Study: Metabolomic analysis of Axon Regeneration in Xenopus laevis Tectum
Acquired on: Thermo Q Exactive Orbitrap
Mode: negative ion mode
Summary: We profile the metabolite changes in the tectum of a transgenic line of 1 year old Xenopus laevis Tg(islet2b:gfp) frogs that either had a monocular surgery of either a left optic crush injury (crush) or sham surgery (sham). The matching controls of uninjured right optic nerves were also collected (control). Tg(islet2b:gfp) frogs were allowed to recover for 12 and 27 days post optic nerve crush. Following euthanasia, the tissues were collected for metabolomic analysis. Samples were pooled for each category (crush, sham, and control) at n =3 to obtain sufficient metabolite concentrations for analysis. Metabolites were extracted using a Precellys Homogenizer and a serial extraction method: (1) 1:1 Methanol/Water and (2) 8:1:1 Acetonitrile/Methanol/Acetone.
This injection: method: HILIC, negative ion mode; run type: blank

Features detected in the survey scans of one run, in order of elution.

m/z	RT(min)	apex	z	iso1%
434.8626	6.29	8.0e2	-	-
422.8370	6.29	7.8e2	-	-
210.9313	6.29	7.6e2	-	-
328.9040	6.29	7.2e2	-	-
142.9089	6.29	6.8e2	-	-
140.9118	6.29	6.6e2	-	-
186.9176	6.29	6.1e2	-	-
308.8431	6.29	5.7e2	-	-
232.8969	6.29	5.6e2	-	-
222.8680	6.29	3.8e2	-	-
132.8668	6.31	1.3e4	-	-
170.8701	6.31	1.3e4	-	-
134.8642	6.31	7.5e3	-	-
172.8672	6.31	7.4e3	-	-
228.9027	6.31	4.9e3	-	-
326.9036	6.31	4.2e3	-	-
158.8459	6.31	4.0e3	-	-
136.8621	6.31	3.8e3	-	-
248.8871	6.31	3.8e3	-	-
146.9377	6.31	3.0e3	-	-
257.9191	6.31	3.0e3	-	-
160.9146	6.31	2.9e3	-	-
126.8800	6.31	2.9e3	-	-
182.8961	6.31	2.3e3	-	-
208.9342	6.31	2.1e3	-	-
384.8622	6.31	2.0e3	-	-
184.8859	6.31	1.8e3	-	-
298.8876	6.31	1.8e3	-	-
218.9632	6.31	1.6e3	-	-
247.8902	6.31	1.6e3	-	-
128.8770	6.31	1.5e3	-	-
272.9318	6.31	1.5e3	-	-
136.9088	6.31	1.5e3	-	-
136.8609	6.31	1.5e3	-	-
203.9468	6.31	1.3e3	-	-
152.8828	6.31	1.3e3	-	-
218.8738	6.31	1.2e3	-	-
119.9459	6.31	1.2e3	-	-
168.8748	6.31	1.0e3	-	-
186.8830	6.31	9.5e2	-	-
306.8460	6.31	9.0e2	-	-
207.8364	6.31	7.9e2	-	-
87.7309	6.31	7.0e2	-	-
181.8992	6.31	6.9e2	-	-
383.8655	6.31	6.0e2	-	-
398.8781	6.31	5.9e2	-	-
992.3745	6.34	4.9e2	-	-
87.7222	6.44	3.7e2	-	-
82.9707	6.52	6.6e3	-	-
105.0182	6.52	3.6e3	-	-
214.1347	6.52	6.6e2	-	-
130.9565	6.52	3.6e2	-	-
87.7245	6.57	9.9e2	-	-
789.5059	6.57	6.6e2	-	-
164.9467	6.60	4.8e2	-	-
789.5324	6.62	8.6e2	-	-
87.7265	6.65	7.2e2	-	-
164.8354	6.67	1.4e4	-	-
190.9279	6.67	9.5e3	-	-
132.8669	6.67	8.9e3	-	-
258.9161	6.67	4.9e3	-	-
158.8459	6.67	2.9e3	-	-
136.8621	6.67	2.6e3	-	-
228.9028	6.67	2.5e3	-	-
272.9319	6.67	9.1e2	-	-
188.9326	6.67	7.2e2	-	-
340.9193	6.67	7.1e2	-	-
235.9261	6.67	6.3e2	-	-
231.9316	6.67	6.1e2	-	-
238.8582	6.67	6.0e2	-	-
374.8336	6.67	5.4e2	-	-
376.9041	6.67	5.0e2	-	-
249.8874	6.67	3.9e2	-	-
200.1189	6.67	3.1e2	-	-
102.9557	6.70	2.0e4	-	-
82.9707	6.70	1.2e4	-	-
92.0058	6.70	9.0e3	-	-
105.0182	6.70	8.0e3	-	-
104.9527	6.70	6.0e3	-	-
92.9268	6.70	5.1e3	-	-
93.0067	6.70	4.1e3	-	-
94.9239	6.70	3.3e3	-	-
230.8998	6.70	1.7e3	-	-
87.7276	6.70	8.7e2	-	-
119.0339	6.70	6.8e2	-	-
158.9778	6.70	4.5e2	-	-
144.9909	6.70	3.9e2	-	-
134.8641	6.75	3.9e3	-	-
87.7230	6.78	7.0e2	-	-
993.2800	6.86	4.2e2	-	-
132.8668	6.88	8.8e3	-	-
104.9526	6.91	2.2e3	-	-
87.7322	6.96	4.6e2	-	-
190.9279	6.98	1.7e4	-	-
82.9706	6.98	1.1e4	-	-
134.8639	6.98	1.0e4	-	-
128.9585	6.98	7.2e3	-	-
230.8998	6.98	2.8e3	-	-
166.8323	6.98	2.2e3	-	-
374.9069	6.98	2.1e3	-	-
